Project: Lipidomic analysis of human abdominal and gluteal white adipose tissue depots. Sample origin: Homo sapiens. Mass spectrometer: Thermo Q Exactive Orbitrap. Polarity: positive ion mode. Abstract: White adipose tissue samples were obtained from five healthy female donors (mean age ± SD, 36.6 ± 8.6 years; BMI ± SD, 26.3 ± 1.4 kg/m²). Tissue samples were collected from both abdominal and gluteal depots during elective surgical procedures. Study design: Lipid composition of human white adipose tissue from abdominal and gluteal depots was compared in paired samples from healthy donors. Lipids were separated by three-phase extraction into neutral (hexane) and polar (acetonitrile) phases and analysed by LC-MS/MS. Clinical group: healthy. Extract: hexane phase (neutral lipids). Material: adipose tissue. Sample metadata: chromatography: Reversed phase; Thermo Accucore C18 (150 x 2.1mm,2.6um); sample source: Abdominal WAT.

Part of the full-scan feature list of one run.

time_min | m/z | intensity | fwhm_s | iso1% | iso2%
0.85 | 402.2340 | 2.0e5 | 16 | - | -
0.85 | 342.2485 | 1.7e5 | 8 | - | -
0.85 | 257.1364 | 1.2e5 | 16 | - | -
0.85 | 302.1966 | 7.2e4 | 34 | - | -
0.85 | 258.2069 | 6.8e4 | 26 | - | -
0.85 | 554.8556 | 6.1e4 | 11 | - | -
0.89 | 268.2123 | 8.9e5 | 11 | - | -
0.89 | 252.2174 | 6.5e5 | 16 | - | -
0.89 | 255.1571 | 6.2e5 | 8 | - | -
0.89 | 273.1676 | 5.5e5 | 13 | - | -
0.89 | 309.2275 | 4.8e5 | 11 | - | -
0.89 | 295.2122 | 3.7e5 | 8 | - | -
0.89 | 372.2596 | 2.7e5 | 11 | - | -
0.89 | 267.1590 | 1.1e5 | 26 | - | -
0.89 | 358.2232 | 6.6e4 | 18 | - | -
0.93 | 299.1106 | 4.5e5 | 13 | - | -
0.93 | 322.1865 | 2.0e5 | 11 | - | -
0.93 | 310.2231 | 9.0e4 | 18 | - | -
0.93 | 255.9446 | 6.9e4 | 19 | - | -
0.98 | 262.2381 | 1.3e6 | 16 | - | -
0.98 | 262.1290 | 1.0e6 | 8 | - | -
0.98 | 353.2288 | 4.8e5 | 8 | - | -
0.98 | 263.1647 | 4.1e4 | 18 | - | -
1.02 | 318.2813 | 1.7e6 | 8 | 24 | -
1.02 | 318.3006 | 1.6e6 | 8 | - | -
1.02 | 304.3002 | 9.7e5 | 11 | 23 | -
1.02 | 376.3062 | 7.4e5 | 11 | - | -
1.02 | 414.2856 | 6.5e5 | 8 | - | -
1.02 | 357.1474 | 6.1e5 | 11 | - | -
1.02 | 343.2957 | 5.2e5 | 11 | - | -
1.02 | 460.2702 | 5.2e5 | 8 | - | -
1.02 | 415.2120 | 4.0e5 | 8 | - | -
1.02 | 311.1856 | 3.9e5 | 11 | - | -
1.02 | 341.1962 | 3.8e5 | 11 | - | -
1.02 | 432.2388 | 3.2e5 | 8 | - | -
1.02 | 371.3272 | 3.1e5 | 8 | - | -
1.02 | 395.3645 | 2.9e5 | 8 | - | -
1.02 | 642.4706 | 2.8e5 | 8 | - | -
1.02 | 474.3073 | 2.6e5 | 11 | - | -
1.02 | 356.2433 | 2.6e5 | 11 | - | -
1.02 | 460.2941 | 2.4e5 | 8 | - | -
1.02 | 271.1888 | 2.3e5 | 13 | - | -
1.02 | 504.3209 | 2.2e5 | 11 | - | -
1.02 | 265.1804 | 2.2e5 | 13 | - | -
1.02 | 343.1318 | 2.2e5 | 8 | - | -
1.02 | 548.3471 | 2.1e5 | 11 | - | -
1.02 | 328.2123 | 2.1e5 | 11 | - | -
1.02 | 285.1334 | 2.0e5 | 11 | - | -
1.02 | 295.1908 | 2.0e5 | 11 | - | -
1.02 | 288.2536 | 1.7e5 | 13 | - | -
1.02 | 362.2889 | 1.7e5 | 11 | - | -
1.02 | 267.1234 | 1.6e5 | 11 | - | -
1.02 | 329.2800 | 1.5e5 | 8 | - | -
1.02 | 491.1127 | 1.5e5 | 11 | - | -
1.02 | 337.2001 | 1.4e5 | 11 | - | -
1.02 | 774.5493 | 1.4e5 | 8 | - | -
1.02 | 404.3377 | 1.3e5 | 11 | - | -
1.02 | 337.2352 | 1.3e5 | 26 | - | -
1.02 | 416.2680 | 1.3e5 | 11 | - | -
1.02 | 592.3731 | 1.2e5 | 11 | - | -
1.02 | 255.1959 | 1.1e5 | 16 | - | -
1.02 | 253.1802 | 1.1e5 | 34 | - | -
1.02 | 253.1437 | 1.0e5 | 21 | - | -
1.02 | 386.2542 | 9.7e4 | 24 | - | -
1.02 | 370.2231 | 8.5e4 | 11 | - | -
1.02 | 395.7904 | 8.4e4 | 13 | - | -
1.02 | 440.3184 | 8.3e4 | 16 | - | -
1.02 | 285.2063 | 8.2e4 | 104 | - | -
1.02 | 251.1644 | 7.6e4 | 21 | - | -
1.02 | 513.4200 | 7.3e4 | 13 | - | -
1.02 | 298.2460 | 6.6e4 | 160 | - | -
1.02 | 316.2487 | 6.6e4 | 24 | - | -
1.02 | 344.2434 | 6.0e4 | 64 | - | -
1.02 | 279.1956 | 5.5e4 | 40 | - | -
1.02 | 862.7509 | 5.3e4 | 136 | - | -
1.07 | 300.2901 | 1.6e6 | 13 | 20 | -
1.07 | 371.1632 | 5.7e5 | 13 | 18 | -
1.07 | 326.1965 | 4.0e5 | 11 | - | -
1.07 | 330.3370 | 3.7e5 | 16 | 27 | -
1.07 | 354.2280 | 3.5e5 | 11 | - | -
1.07 | 375.3222 | 3.5e5 | 13 | 23 | -
1.07 | 392.2650 | 2.4e5 | 16 | - | -
1.07 | 385.1788 | 2.1e5 | 16 | - | -
1.07 | 318.1917 | 2.1e5 | 8 | - | -
1.07 | 682.3640 | 2.0e5 | 13 | - | -
1.07 | 336.3113 | 1.7e5 | 13 | - | -
1.07 | 332.2798 | 1.5e5 | 13 | - | -
1.07 | 448.2925 | 9.1e4 | 13 | - | -
1.07 | 469.3937 | 8.7e4 | 16 | - | -
1.07 | 390.3219 | 6.6e4 | 19 | - | -
1.07 | 399.3587 | 6.3e4 | 11 | - | -
1.07 | 297.2064 | 5.4e4 | 24 | - | -
1.07 | 644.4949 | 4.8e4 | 26 | - | -
1.07 | 862.7867 | 4.0e4 | 32 | - | -
1.11 | 283.2269 | 6.0e4 | 170 | - | -
1.15 | 298.2018 | 6.5e5 | 11 | - | -
1.15 | 326.2331 | 1.6e5 | 13 | - | -
1.15 | 297.1697 | 8.7e4 | 21 | - | -
1.15 | 308.7629 | 7.9e4 | 11 | - | -
1.15 | 376.2701 | 6.7e4 | 13 | - | -
